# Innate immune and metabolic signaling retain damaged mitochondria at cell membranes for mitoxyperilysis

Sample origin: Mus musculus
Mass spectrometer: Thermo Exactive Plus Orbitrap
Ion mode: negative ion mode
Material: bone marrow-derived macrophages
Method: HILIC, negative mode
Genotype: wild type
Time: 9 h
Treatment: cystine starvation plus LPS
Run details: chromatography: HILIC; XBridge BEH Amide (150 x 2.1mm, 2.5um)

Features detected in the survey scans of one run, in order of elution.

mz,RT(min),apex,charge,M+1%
139.985,12.94,8.9e5,-,-
571.289,12.94,4.3e5,1,25
411.108,12.94,2.7e5,1,17
241.119,12.94,1.4e5,-,-
130.051,12.94,1.0e5,-,-
229.048,12.94,9.3e4,-,-
669.488,12.94,4.2e4,-,-
231.045,12.94,3.4e4,-,-
557.310,12.98,2.4e5,-,-
313.132,12.98,2.3e5,1,16
194.049,12.98,3.5e4,-,-
682.312,13.02,9.5e4,1,37
569.273,13.02,3.1e4,-,-
137.987,13.06,7.4e5,-,-
190.054,13.06,2.8e5,-,-
392.219,13.06,3.4e4,-,-
143.035,13.11,3.4e4,-,-
293.114,13.15,3.2e5,-,-
499.307,13.15,1.6e5,-,-
526.164,13.15,1.6e5,-,-
119.976,13.15,4.2e4,-,-
281.145,13.19,3.2e5,1,22
330.069,13.19,2.4e5,-,-
233.060,13.19,2.2e5,-,-
267.026,13.19,2.2e5,-,-
134.023,13.19,2.1e5,-,-
571.131,13.19,1.7e5,-,-
71.054,13.19,1.5e5,-,-
266.957,13.19,1.5e5,-,-
91.633,13.19,1.4e5,-,-
245.178,13.19,1.1e5,-,-
365.091,13.19,1.0e5,-,-
193.979,13.19,1.0e5,-,-
208.061,13.19,8.7e4,-,-
267.003,13.19,6.4e4,-,-
265.075,13.19,5.5e4,-,-
169.834,13.19,3.1e4,-,-
166.835,13.23,4.7e5,-,-
108.020,13.23,2.4e5,-,-
535.153,13.23,1.4e5,-,-
